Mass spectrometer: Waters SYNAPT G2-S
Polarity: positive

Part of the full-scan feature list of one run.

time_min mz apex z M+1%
21.60 410.287 3.2e2 - -
21.60 372.757 4.4e2 - -
21.60 451.322 3.7e2 - -
21.60 658.510 3.4e2 - -
21.60 281.049 2.9e2 - -
21.61 658.519 3.8e2 - -
21.62 407.221 3.8e2 - -
21.62 562.314 3.0e2 - -
21.62 373.258 2.8e2 - -
21.62 550.321 2.5e2 - -
21.62 489.274 2.4e2 - -
21.62 382.287 3.6e2 - -
21.62 452.318 3.2e2 - -
21.62 268.263 2.6e2 - -
21.62 254.165 2.4e2 - -
21.62 570.461 4.3e2 - -
21.62 355.372 2.9e2 - -
21.63 317.196 3.2e2 - -
21.63 549.331 2.8e2 - -
21.63 488.351 2.6e2 - -
21.63 453.424 2.5e2 - -
21.63 349.329 4.9e2 - -
21.63 702.532 3.9e2 - -
21.65 242.285 4.7e2 - -
21.65 410.292 4.0e2 - -
21.65 270.316 2.8e2 - -
21.65 469.121 2.7e2 - -
21.65 530.384 2.7e2 - -
21.65 468.124 2.6e2 - -
21.66 633.389 3.8e2 - -
21.66 382.293 3.3e2 - -
21.66 466.316 3.1e2 - -
21.66 564.333 4.2e2 - -
21.67 269.304 2.4e2 - -
21.67 395.760 3.2e2 - -
21.67 563.347 2.6e2 - -
21.68 544.306 3.5e2 - -
21.68 258.279 2.9e2 - -
21.68 435.241 2.7e2 - -
21.68 347.313 2.6e2 - -
21.69 466.319 2.7e2 - -
21.69 467.128 4.5e2 - -
21.69 268.303 4.1e2 - -
21.70 329.317 3.4e2 - -
21.70 452.318 3.2e2 - -
21.70 551.393 2.8e2 - -
21.70 507.322 3.5e2 - -
21.70 356.072 2.5e2 - -
21.70 614.483 4.1e2 - -
21.70 407.221 3.9e2 - -
21.70 327.339 2.8e2 - -
21.71 294.218 3.3e2 - -
21.71 434.245 3.9e2 - -
21.73 482.408 3.4e2 - -
21.73 170.130 3.3e2 - -
21.73 702.540 3.3e2 - -
21.73 404.309 2.8e2 - -
21.74 433.256 4.3e2 - -
21.74 450.342 2.9e2 - -
21.74 223.065 2.6e2 - -
21.74 464.255 2.4e2 - -
21.74 490.416 3.2e2 - -
21.75 240.231 2.8e2 - -
21.75 500.279 2.7e2 - -
21.76 551.887 3.0e2 - -
21.76 474.326 2.8e2 - -
21.76 466.319 2.5e2 - -
21.76 382.288 3.8e2 - -
21.76 258.279 3.4e2 - -
21.77 633.392 3.5e2 - -
21.77 355.369 2.4e2 - -
21.77 433.253 3.5e2 - -
21.77 426.076 3.3e2 - -
21.78 410.289 3.9e2 - -
21.78 301.284 3.8e2 - -
21.78 588.380 2.5e2 - -
21.78 490.410 4.2e2 - -
21.78 434.235 4.2e2 - -
21.78 335.130 3.7e2 - -
21.78 329.316 3.2e2 - -
21.78 270.316 2.7e2 - -
21.78 241.182 2.6e2 - -
21.79 332.228 3.0e2 - -
21.79 499.300 2.6e2 - -
21.82 256.965 4.9e2 - -
21.82 482.402 3.5e2 - -
21.82 286.338 2.9e2 - -
21.82 329.252 2.5e2 - -
21.83 544.379 2.6e2 - -
21.83 310.331 2.4e2 - -
21.84 407.220 4.6e2 - -
21.84 559.386 2.8e2 2 49
21.84 425.634 2.5e2 - -
21.84 158.997 4.2e2 - -
21.84 466.820 2.5e2 - -
21.84 433.260 4.2e2 - -
21.84 702.532 2.5e2 - -
21.86 395.761 3.4e2 - -
21.86 659.510 2.6e2 - -
21.86 549.332 3.6e2 - -
21.86 570.463 3.5e2 - -
21.86 544.308 3.2e2 - -
21.86 519.321 3.7e2 - -
21.87 451.318 4.2e2 - -
21.87 551.386 3.5e2 - -
21.87 149.024 3.4e2 - -
21.87 404.309 2.7e2 - -
21.87 229.050 3.1e2 - -
21.87 329.251 2.6e2 - -
21.87 369.286 2.4e2 - -
21.88 426.078 3.9e2 - -
21.88 59.061 3.6e2 - -
21.88 633.387 2.5e2 - -
21.88 658.515 3.9e2 - -
21.88 466.317 3.3e2 - -
21.88 372.103 3.1e2 - -
21.88 356.073 2.9e2 - -
21.88 526.433 4.6e2 - -
21.89 223.065 2.7e2 - -
21.90 230.248 3.8e2 - -
21.90 332.226 2.9e2 - -
21.90 479.273 2.8e2 - -
21.90 427.077 2.5e2 - -
21.90 614.478 4.2e2 1 52
21.90 474.327 2.9e2 - -
21.90 395.766 2.7e2 - -
21.91 500.279 3.1e2 - -
21.91 645.538 2.5e2 - -
21.91 311.127 4.2e2 - -
21.91 337.362 3.0e2 - -
21.91 327.339 2.8e2 - -
21.92 482.405 4.8e2 - -
21.92 451.823 3.7e2 - -
21.92 383.269 2.6e2 - -
21.92 351.057 2.4e2 - -
21.93 268.263 2.6e2 - -
21.93 475.247 2.6e2 - -
21.93 310.332 2.5e2 - -
21.93 279.095 4.6e2 - -
21.93 628.499 2.5e2 - -
21.94 258.280 4.3e2 - -
21.94 549.330 3.9e2 1 31
21.94 410.789 2.5e2 - -
21.94 588.383 2.5e2 - -
21.94 241.179 2.5e2 - -
21.94 633.388 3.4e2 - -
21.94 564.331 3.2e2 - -
21.94 435.252 2.8e2 - -
21.94 286.337 2.8e2 - -
21.94 488.353 2.5e2 2 51
21.94 373.256 2.4e2 - -
21.95 528.884 3.2e2 - -
21.95 452.425 3.5e2 - -
21.95 347.314 3.2e2 - -
21.96 410.290 4.3e2 - -
21.96 490.415 3.5e2 - -
21.96 395.264 4.3e2 - -
21.96 672.526 2.5e2 - -
21.96 170.133 4.2e2 - -
21.96 466.816 2.6e2 - -
21.97 563.348 2.9e2 - -
21.97 550.315 4.5e2 - -
21.97 503.318 3.8e2 - -
21.97 463.310 2.5e2 - -
21.97 637.449 2.4e2 - -
21.98 544.307 3.7e2 - -
21.98 310.329 2.6e2 - -
21.98 242.286 3.7e2 - -
21.98 452.315 3.2e2 - -
21.99 395.762 2.8e2 - -
21.99 466.313 2.7e2 - -
21.99 281.049 2.6e2 - -
21.99 633.390 2.6e2 - -
22.00 444.351 2.4e2 - -
22.01 337.359 4.6e2 - -
22.01 433.256 3.5e2 - -
22.01 482.402 3.8e2 - -
22.01 600.467 2.4e2 - -
22.01 452.821 2.4e2 - -
22.02 588.376 3.2e2 - -
22.02 658.513 3.1e2 - -
22.02 351.192 4.6e2 - -
22.02 139.124 2.8e2 - -
22.02 658.508 3.4e2 - -
22.02 450.345 3.2e2 - -
22.05 452.425 3.0e2 - -
22.05 327.339 3.0e2 - -
22.05 301.287 3.6e2 - -
22.06 426.074 3.6e2 - -
22.06 550.313 2.8e2 - -
22.06 337.234 2.6e2 - -
22.07 242.285 4.5e2 - -
22.07 633.389 4.1e2 - -
22.07 584.472 3.1e2 - -
22.07 549.334 3.0e2 - -
22.07 279.093 4.3e2 - -
22.07 382.290 3.4e2 - -
22.07 507.318 2.8e2 - -
22.08 519.319 3.8e2 - -
22.08 407.224 3.4e2 - -
22.08 170.129 4.3e2 - -
22.08 258.281 3.1e2 - -
22.08 551.386 3.9e2 - -
22.08 451.321 3.5e2 - -
22.08 528.884 3.2e2 - -
22.09 353.352 4.0e2 - -
22.09 530.380 2.6e2 - -
22.09 317.197 3.8e2 - -
22.09 310.331 3.0e2 - -
22.09 645.532 2.4e2 - -
22.10 158.013 3.1e2 - -
22.10 372.103 2.7e2 - -
22.10 381.802 2.6e2 - -
22.10 454.437 4.8e2 - -
22.10 407.219 3.5e2 - -
22.10 658.504 3.2e2 - -
22.10 451.325 2.6e2 - -
22.11 540.447 3.4e2 - -
22.11 467.116 2.9e2 - -
22.11 503.301 2.4e2 - -
22.11 294.218 3.4e2 - -
22.11 482.406 4.2e2 1 24
22.12 268.303 4.6e2 1 28
22.12 281.055 4.2e2 - -
22.12 551.392 3.8e2 1 54
22.12 467.129 3.3e2 - -
22.12 337.362 3.6e2 - -
22.12 452.316 2.9e2 - -
22.12 503.322 3.8e2 - -
22.13 466.318 4.0e2 - -
22.13 550.319 3.8e2 1 42
22.13 223.067 3.1e2 - -
22.13 333.328 2.5e2 - -
22.13 241.180 3.2e2 - -
22.13 336.347 3.8e2 - -
22.13 373.257 2.5e2 - -
22.13 425.302 2.5e2 - -
22.14 519.325 3.0e2 - -
22.15 256.962 2.8e2 - -
22.15 658.509 2.8e2 1 61
22.15 466.313 2.8e2 - -
22.15 294.216 3.5e2 - -
22.15 374.256 3.2e2 - -
22.15 161.060 2.7e2 - -
22.15 372.757 4.4e2 - -
22.15 507.325 2.8e2 - -
22.15 356.071 2.7e2 - -
22.16 158.996 3.1e2 - -
22.16 544.302 3.0e2 - -
22.16 512.417 2.4e2 - -
22.17 540.449 3.5e2 - -
22.17 526.436 3.5e2 - -
22.18 230.246 2.9e2 - -
22.18 551.886 2.8e2 - -
22.18 270.316 3.2e2 - -
22.18 388.255 2.7e2 - -
22.18 407.222 3.2e2 - -
22.19 588.377 3.4e2 - -
22.19 672.525 3.0e2 - -
22.19 526.432 4.3e2 - -
22.20 336.344 2.8e2 - -
22.20 543.318 2.6e2 - -
22.20 242.287 4.6e2 - -
22.20 564.331 3.7e2 - -
22.20 551.388 3.5e2 - -
22.20 549.337 2.8e2 - -
22.21 434.245 4.0e2 - -
22.21 633.393 3.8e2 - -
22.21 427.071 3.7e2 - -
22.21 563.349 2.6e2 1 44
22.21 395.265 3.0e2 - -
22.21 286.338 2.5e2 - -
22.22 329.317 3.1e2 - -
22.22 528.883 2.8e2 - -
22.22 550.322 3.5e2 - -
22.22 337.362 3.0e2 - -
22.22 426.078 3.4e2 - -
22.22 544.310 3.2e2 - -
22.22 474.324 2.7e2 - -
22.22 433.261 2.5e2 - -
22.22 628.497 2.4e2 - -
22.24 549.332 3.5e2 - -
22.24 468.125 3.2e2 - -
22.24 540.449 2.8e2 - -
22.24 353.354 4.6e2 - -
22.24 59.061 4.4e2 - -
22.24 256.965 4.1e2 - -
22.24 258.279 3.1e2 - -
22.24 570.452 2.5e2 - -
22.24 444.349 2.4e2 - -
22.25 111.092 4.9e2 - -
22.25 544.884 2.5e2 - -
22.26 346.313 4.1e2 - -
22.26 452.427 2.5e2 - -
22.29 427.075 2.6e2 - -
22.29 240.235 2.6e2 - -
22.29 466.314 3.6e2 2 62
22.29 530.383 3.0e2 - -
22.29 410.791 2.7e2 - -
22.29 452.824 2.5e2 - -
22.29 507.326 2.4e2 - -
22.29 529.384 2.4e2 - -
22.30 452.419 4.0e2 - -
22.30 229.049 2.4e2 - -
22.30 489.265 2.4e2 - -
22.30 337.357 3.3e2 - -
22.30 395.763 3.0e2 - -
22.30 526.433 3.6e2 - -
22.31 526.428 4.5e2 - -
22.31 294.219 3.7e2 - -
22.31 199.180 2.5e2 - -
22.31 490.410 4.2e2 - -
22.31 336.346 3.3e2 - -
22.31 444.353 2.4e2 - -
22.32 466.319 3.3e2 - -
22.32 286.338 2.5e2 - -
22.32 281.051 3.2e2 - -
22.32 337.361 2.9e2 - -
22.32 410.291 4.8e2 - -
22.32 468.123 3.3e2 - -
22.32 388.254 2.8e2 - -
22.32 452.425 2.7e2 - -
22.32 427.073 2.7e2 - -
22.33 270.315 2.7e2 - -
22.33 528.882 3.1e2 - -
22.33 353.353 4.3e2 - -
22.33 550.316 4.2e2 1 45
22.33 301.284 3.7e2 - -
22.33 230.249 2.8e2 - -
22.33 464.252 2.6e2 - -
22.34 170.130 4.5e2 - -
22.34 507.319 3.8e2 - -
22.34 256.967 3.0e2 - -
22.34 434.248 3.0e2 - -
22.34 310.331 2.5e2 - -
22.35 633.388 4.0e2 - -
22.35 588.377 2.6e2 - -
22.35 221.031 2.6e2 - -
22.36 526.436 3.7e2 - -
22.36 490.413 3.5e2 - -
22.36 374.254 2.7e2 - -
22.37 147.011 2.5e2 - -
22.38 355.071 4.3e2 - -
22.38 382.290 4.0e2 - -
22.38 395.762 3.6e2 - -
22.38 258.279 3.6e2 - -
22.38 564.332 2.9e2 - -
22.38 304.299 2.9e2 - -
22.38 161.060 2.4e2 - -
22.38 433.255 4.5e2 - -
22.38 519.321 2.6e2 - -
22.38 434.251 2.5e2 - -
22.39 111.092 4.8e2 - -
22.39 240.231 3.0e2 - -
22.39 544.300 2.5e2 - -
22.40 372.755 4.3e2 - -
22.40 158.013 3.8e2 - -
22.40 444.348 3.1e2 - -
22.40 588.385 2.6e2 - -
22.41 466.818 2.9e2 - -
22.41 254.165 2.4e2 - -
22.41 296.194 2.6e2 - -
22.42 563.348 2.9e2 - -
22.42 242.284 3.5e2 - -
22.42 256.966 3.5e2 - -
22.42 468.125 2.8e2 1 32
22.42 425.300 2.7e2 - -
22.42 466.315 2.8e2 - -
22.43 242.287 3.0e2 - -
22.43 490.414 3.7e2 - -
22.43 369.287 2.5e2 - -
22.43 129.103 2.5e2 - -
22.43 294.218 3.7e2 - -
22.43 474.327 3.2e2 - -
22.44 332.228 2.7e2 - -
22.44 559.385 2.5e2 - -
22.44 395.767 3.9e2 - -
22.44 258.281 2.9e2 - -
22.44 270.315 2.6e2 - -
22.45 240.234 3.1e2 - -
22.45 551.891 2.4e2 2 63
22.46 355.246 3.3e2 - -
22.46 304.300 2.9e2 - -
22.47 454.436 3.7e2 - -
22.47 451.322 3.3e2 - -
22.47 550.316 3.5e2 - -
22.47 633.384 2.6e2 1 54
22.47 466.312 2.5e2 - -
22.47 139.124 2.4e2 - -
22.47 426.077 3.0e2 - -
22.48 452.319 3.2e2 - -
22.48 410.297 2.7e2 - -
22.48 372.756 3.5e2 - -
22.48 451.318 3.2e2 - -
22.49 570.461 4.0e2 - -
22.49 466.319 3.4e2 - -
22.49 337.358 3.2e2 - -
22.49 482.408 2.7e2 - -
22.49 371.102 4.0e2 - -
22.49 336.346 3.4e2 - -
